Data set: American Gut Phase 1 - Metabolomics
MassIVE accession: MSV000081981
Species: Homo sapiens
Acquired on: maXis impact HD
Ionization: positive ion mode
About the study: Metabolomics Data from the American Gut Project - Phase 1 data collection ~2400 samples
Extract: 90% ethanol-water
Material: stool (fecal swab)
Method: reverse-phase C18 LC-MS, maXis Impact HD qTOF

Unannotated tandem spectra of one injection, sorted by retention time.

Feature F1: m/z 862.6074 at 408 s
255.233	100
862.607	49
256.233	14
133.085	8
89.063	6
299.260	4
859.500	4
175.095	3
177.112	3
257.243	3
639.351	2
856.520	2
579.319	2

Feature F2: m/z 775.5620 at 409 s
255.233	100
775.561	17
256.236	14
133.088	5
89.059	5
177.113	5
757.529	4
551.298	2
758.539	2

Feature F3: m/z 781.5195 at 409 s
779.513	100
781.520	11

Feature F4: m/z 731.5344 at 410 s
255.233	100
256.236	18
731.534	18
133.087	6
89.060	6
713.503	4
714.505	3
177.112	2

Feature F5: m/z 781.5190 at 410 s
779.512	100
781.520	10

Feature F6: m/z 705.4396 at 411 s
705.439	100
647.438	11
256.234	7
184.073	7
255.233	6
477.236	4
703.577	4
702.440	3
314.283	3
283.245	2
648.446	2
701.478	2
419.220	2
685.456	2

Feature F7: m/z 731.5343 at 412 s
255.233	100
256.236	22
731.535	20
133.086	10
713.507	8
89.061	6
507.277	4
177.112	4
714.513	3
257.241	2

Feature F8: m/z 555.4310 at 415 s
255.233	100
256.237	20
537.400	15
555.433	7
538.404	5
89.062	3
133.087	2
177.113	2
552.269	2

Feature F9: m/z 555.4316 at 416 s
255.233	100
256.236	18
537.398	14
555.431	6
89.059	4
538.403	4
133.087	3
553.333	2

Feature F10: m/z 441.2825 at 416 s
441.283	100
160.100	5
383.297	3
189.163	2
191.189	2
172.058	2
199.105	2
424.262	2
336.846	2
187.038	2
423.265	2
221.159	2
377.845	2
165.958	2

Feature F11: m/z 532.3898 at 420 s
529.337	100
117.092	39
530.341	38
175.131	19
233.178	14
146.113	14
164.007	8
133.089	8
319.137	6
371.216	5
271.119	5
135.097	5
501.303	5
493.815	5

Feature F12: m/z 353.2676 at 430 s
353.266	100
331.302	42
332.309	15
338.341	15
313.290	14
86.098	11
200.120	11
75.027	10
173.102	10
246.019	10
345.369	9
77.005	9
233.227	9
148.087	8

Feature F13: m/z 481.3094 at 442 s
481.308	100
283.263	52
284.273	10
133.085	9
89.058	4
123.115	4
221.129	4
327.284	3
479.328	3
478.733	3
370.997	3
178.125	3
283.321	3
349.191	3

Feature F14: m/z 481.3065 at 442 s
481.309	100
283.266	20
284.264	7
169.026	6
254.144	3
146.095	3
479.329	3
175.095	2
87.046	2
240.243	2
339.300	2
81.069	2
391.478	2
172.127	2

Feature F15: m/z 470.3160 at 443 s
283.263	100
470.318	44
284.267	33
468.314	31
181.107	25
206.102	25
292.145	17
109.096	15
212.151	14
327.204	14
133.083	14
142.165	14
107.072	13
283.177	13

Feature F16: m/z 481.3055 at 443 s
481.306	100
95.089	18
133.091	12
284.276	11
176.200	10
89.062	9
479.188	9
439.806	9
117.071	9
307.224	8
479.449	8
283.273	8
464.415	8
83.085	7

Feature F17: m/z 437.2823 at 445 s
437.288	100
89.060	19
151.148	19
98.984	14
95.086	11
98.974	10
317.220	10
123.046	9
283.262	9
212.157	9
215.180	9
435.325	9
353.236	8
417.330	8

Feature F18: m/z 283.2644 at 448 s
283.266	100
281.248	13
79.054	7
97.101	7
199.198	6
249.913	5
107.087	5
258.899	5
137.132	4
151.153	4
206.870	4
236.879	4

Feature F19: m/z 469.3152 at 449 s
469.314	100
283.262	2
124.079	2
219.976	2
123.041	1
411.232	1
85.101	1
411.309	1
95.086	1
231.088	1
233.224	1
209.117	1
311.301	1
309.281	1

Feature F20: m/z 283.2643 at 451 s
283.266	100
259.875	4
119.071	4
97.067	4
243.253	4
256.268	4
281.225	3
111.115	3

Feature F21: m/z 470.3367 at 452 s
187.064	100
392.289	59
321.806	55
133.102	52
351.210	52
301.140	44
468.333	44
164.154	41
189.020	39
208.925	36
175.153	34
321.319	33
452.368	30
347.215	25

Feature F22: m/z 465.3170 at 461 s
405.303	100
255.231	64
445.362	50
121.102	45
463.300	44
463.367	43
423.328	42
345.287	41
99.080	38
147.033	35
428.369	34
109.095	33
215.175	33
167.052	30

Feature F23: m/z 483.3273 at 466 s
483.329	100
481.344	43
294.190	7
407.183	6
249.123	6
389.329	6
166.131	5
185.098	5
367.212	5
339.273	5
368.971	4
425.320	4
178.087	4
481.392	4

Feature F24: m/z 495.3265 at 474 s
495.324	100
311.295	95
89.062	23
177.112	21
133.086	18
312.301	15
221.148	6
109.101	6
493.363	6
155.100	5
268.283	5
269.290	5
194.203	5
479.198	4

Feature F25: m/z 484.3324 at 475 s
311.296	100
312.300	33
95.084	12
481.355	12
482.351	12
81.070	11
267.263	10
208.134	7
197.080	7
343.087	7
437.238	7
311.224	6
222.936	6
321.235	6

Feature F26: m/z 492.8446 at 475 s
311.297	100
312.298	73
89.060	18
147.105	17
267.276	17
113.136	13
331.838	13
483.262	12
484.336	11
133.090	10
178.117	10
291.196	10
131.075	9
490.437	9

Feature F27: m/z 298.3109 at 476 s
298.313	100
256.264	29
257.267	9
258.265	4
111.132	3
200.123	3
130.119	2
109.103	2
95.089	2
296.295	2
296.267	2
258.290	2
281.180	2

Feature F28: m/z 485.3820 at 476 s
485.379	100
311.298	22
312.295	5
185.141	4
244.179	3
132.029	3
189.148	3
210.060	2
303.234	2
173.126	2
85.101	2
245.220	2
377.221	2
482.354	2

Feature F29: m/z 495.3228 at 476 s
495.326	100
311.291	32
133.085	10
173.153	10
421.254	10
98.978	8
311.206	8
377.100	7
80.056	6
242.197	6
310.046	6
285.301	6
303.260	6
418.366	6

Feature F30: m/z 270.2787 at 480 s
270.283	100
253.035	11
196.208	5
99.114	5
127.143	4
